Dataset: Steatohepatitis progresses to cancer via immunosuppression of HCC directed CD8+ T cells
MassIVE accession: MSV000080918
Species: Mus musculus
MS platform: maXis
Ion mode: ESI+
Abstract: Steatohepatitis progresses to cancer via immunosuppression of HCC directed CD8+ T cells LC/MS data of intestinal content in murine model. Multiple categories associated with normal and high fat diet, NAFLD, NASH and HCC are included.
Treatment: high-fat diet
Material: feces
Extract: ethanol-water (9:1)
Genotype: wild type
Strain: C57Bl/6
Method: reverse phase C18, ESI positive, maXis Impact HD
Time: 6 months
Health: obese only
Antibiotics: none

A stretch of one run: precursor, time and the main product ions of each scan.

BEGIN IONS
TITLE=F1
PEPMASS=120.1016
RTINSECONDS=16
102.055 6
102.092 17
120.102 100
END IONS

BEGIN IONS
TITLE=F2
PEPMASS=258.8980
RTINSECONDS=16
104.107 14
106.951 7
112.895 22
114.892 7
116.031 6
122.924 100
124.907 6
134.017 6
152.987 7
185.164 9
185.959 17
190.956 8
191.031 9
191.074 13
192.013 7
199.995 19
201.932 13
214.006 19
215.998 7
257.058 13
END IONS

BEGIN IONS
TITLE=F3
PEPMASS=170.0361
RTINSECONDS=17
96.015 2
109.024 2
124.937 3
142.015 2
142.038 4
150.058 2
151.046 6
152.027 39
152.071 8
153.075 3
153.983 2
170.037 100
END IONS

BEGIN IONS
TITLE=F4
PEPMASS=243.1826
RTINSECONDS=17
104.108 100
105.111 4
117.076 3
120.069 5
132.078 3
143.029 5
154.063 6
155.080 4
174.045 4
175.113 4
176.014 4
185.958 4
201.036 4
203.026 4
203.054 62
207.989 4
209.922 6
221.059 5
226.070 21
229.130 4
237.126 4
243.180 9
END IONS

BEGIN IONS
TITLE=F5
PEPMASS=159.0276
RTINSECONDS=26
98.977 11
104.069 3
116.987 7
118.941 7
128.021 3
131.029 5
134.995 5
140.040 2
141.000 4
141.955 3
142.090 4
152.928 3
159.027 100
END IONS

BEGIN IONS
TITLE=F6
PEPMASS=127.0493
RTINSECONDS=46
80.992 5
84.959 40
102.974 8
120.982 5
127.048 100
END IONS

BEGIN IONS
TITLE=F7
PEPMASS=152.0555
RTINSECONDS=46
81.066 14
110.037 28
111.040 10
117.055 12
130.967 13
132.960 19
133.048 9
134.968 20
135.026 15
135.048 10
146.035 16
152.059 100
END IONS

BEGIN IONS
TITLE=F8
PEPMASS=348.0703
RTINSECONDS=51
81.038 10
135.033 14
136.061 100
137.022 11
144.982 13
152.058 45
173.063 10
185.048 10
196.067 13
196.140 10
201.076 16
214.073 10
217.081 12
217.134 11
245.184 10
274.035 11
274.077 12
309.077 10
313.279 11
314.109 11
337.674 10
348.072 90
END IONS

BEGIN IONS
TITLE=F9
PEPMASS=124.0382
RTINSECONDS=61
84.961 13
101.008 8
124.040 100
END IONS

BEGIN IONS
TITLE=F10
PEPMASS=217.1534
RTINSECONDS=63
98.976 10
111.982 18
130.083 9
132.960 42
142.051 9
142.952 17
143.057 8
150.968 54
155.973 28
156.979 12
173.089 8
173.125 11
173.982 47
174.977 14
191.968 12
192.000 8
192.980 22
193.030 13
198.071 9
199.114 12
207.131 8
217.156 100
END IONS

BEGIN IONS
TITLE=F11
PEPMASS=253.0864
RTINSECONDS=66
81.034 3
103.039 2
109.099 2
110.068 2
117.051 7
119.041 5
120.082 7
136.062 100
137.046 35
138.041 3
139.038 2
155.972 4
157.096 2
163.049 3
163.142 2
164.981 2
167.122 3
181.034 2
195.113 6
233.979 3
235.109 2
244.137 4
END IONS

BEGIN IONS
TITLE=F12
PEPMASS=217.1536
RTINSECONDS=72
95.087 10
98.975 14
111.983 9
116.069 11
117.025 8
131.006 7
132.099 19
132.959 30
133.004 7
155.977 23
167.028 8
173.984 82
174.985 16
175.980 10
177.004 15
191.998 9
192.978 14
195.013 9
199.114 7
208.006 7
210.990 9
217.152 100
END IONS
